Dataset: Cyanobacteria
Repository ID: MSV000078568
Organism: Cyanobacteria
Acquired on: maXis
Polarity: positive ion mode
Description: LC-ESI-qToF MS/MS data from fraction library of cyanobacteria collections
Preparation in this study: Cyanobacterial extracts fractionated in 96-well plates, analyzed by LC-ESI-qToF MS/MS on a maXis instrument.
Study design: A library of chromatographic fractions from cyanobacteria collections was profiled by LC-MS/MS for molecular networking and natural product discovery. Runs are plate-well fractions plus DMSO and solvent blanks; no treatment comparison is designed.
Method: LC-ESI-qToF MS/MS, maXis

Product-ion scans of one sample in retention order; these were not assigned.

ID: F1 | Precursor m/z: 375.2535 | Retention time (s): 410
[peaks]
1) 105.067;9
2) 166.087;13
3) 192.106;13
4) 197.045;9
5) 207.988;9
6) 236.928;9
7) 247.120;10
8) 255.230;9
9) 257.189;10
10) 274.757;9
11) 303.210;9
12) 341.170;10
13) 344.213;10
14) 375.253;100
END

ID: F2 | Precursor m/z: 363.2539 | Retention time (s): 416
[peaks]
1) 115.956;4
2) 158.965;6
3) 226.950;5
4) 233.116;4
5) 258.890;3
6) 259.114;3
7) 315.196;3
8) 318.299;3
9) 341.154;3
10) 343.028;3
11) 351.182;3
12) 353.966;3
13) 361.274;4
14) 363.250;100
END

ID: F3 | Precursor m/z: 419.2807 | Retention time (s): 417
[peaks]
1) 143.091;7
2) 226.941;6
3) 247.061;6
4) 254.121;6
5) 265.111;11
6) 272.331;6
7) 280.034;6
8) 329.181;6
9) 333.155;5
10) 370.856;5
11) 398.914;6
12) 399.280;5
13) 417.227;6
14) 419.279;100
END

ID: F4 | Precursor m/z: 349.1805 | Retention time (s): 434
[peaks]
1) 107.012;3
2) 173.095;3
3) 179.002;4
4) 249.118;3
5) 270.312;10
6) 303.896;3
7) 305.214;3
8) 307.097;3
9) 310.216;4
10) 320.898;3
11) 331.197;4
12) 335.149;3
13) 347.222;4
14) 349.178;100
END

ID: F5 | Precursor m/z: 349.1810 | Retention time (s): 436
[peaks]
1) 147.100;5
2) 217.193;6
3) 241.057;6
4) 248.142;6
5) 253.196;7
6) 261.150;6
7) 275.123;5
8) 282.914;5
9) 300.920;5
10) 303.179;6
11) 305.143;6
12) 330.205;5
13) 347.220;12
14) 349.176;100
END

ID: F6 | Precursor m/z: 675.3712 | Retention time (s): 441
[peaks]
1) 117.887;8
2) 196.088;6
3) 226.945;7
4) 243.123;7
5) 250.086;7
6) 275.143;6
7) 346.262;6
8) 348.284;35
9) 349.177;100
10) 349.300;11
11) 350.177;16
12) 405.166;6
13) 502.341;7
14) 570.774;7
END

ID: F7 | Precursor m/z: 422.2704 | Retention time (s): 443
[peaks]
1) 186.083;10
2) 220.933;13
3) 220.993;8
4) 267.162;15
5) 268.159;15
6) 280.174;8
7) 288.925;13
8) 296.160;11
9) 313.185;10
10) 321.221;8
11) 354.899;11
12) 367.201;8
13) 386.667;10
14) 422.266;100
END

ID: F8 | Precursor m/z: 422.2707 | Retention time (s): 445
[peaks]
1) 185.080;6
2) 217.074;3
3) 267.162;13
4) 268.168;4
5) 288.916;3
6) 299.149;6
7) 300.154;4
8) 308.160;3
9) 322.175;4
10) 323.179;3
11) 351.186;3
12) 352.213;2
13) 420.252;3
14) 422.266;100
END

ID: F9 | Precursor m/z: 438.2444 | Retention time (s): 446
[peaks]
1) 113.963;4
2) 185.079;4
3) 199.143;4
4) 278.906;4
5) 283.138;4
6) 296.147;5
7) 317.116;4
8) 317.142;4
9) 361.215;4
10) 367.274;4
11) 421.188;5
12) 428.371;4
13) 436.213;5
14) 438.239;100
END

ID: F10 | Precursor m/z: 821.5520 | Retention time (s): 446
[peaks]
1) 158.965;5
2) 185.082;5
3) 218.070;6
4) 224.112;6
5) 227.088;6
6) 252.136;7
7) 267.161;12
8) 268.162;10
9) 308.165;7
10) 422.266;100
11) 423.265;17
12) 424.280;11
13) 603.771;5
14) 710.526;5
END

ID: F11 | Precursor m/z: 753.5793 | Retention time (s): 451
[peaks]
1) 177.117;5
2) 190.122;5
3) 219.159;5
4) 233.182;6
5) 262.919;5
6) 353.338;6
7) 388.282;100
8) 389.285;26
9) 389.333;6
10) 390.298;8
11) 397.192;5
12) 420.258;5
13) 708.263;5
14) 751.510;15
END

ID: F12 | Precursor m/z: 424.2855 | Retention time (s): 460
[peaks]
1) 151.112;8
2) 185.083;8
3) 212.100;15
4) 213.111;8
5) 225.110;8
6) 270.182;13
7) 288.920;21
8) 292.221;8
9) 309.179;9
10) 333.976;8
11) 339.198;7
12) 421.258;7
13) 422.268;26
14) 424.280;100
END
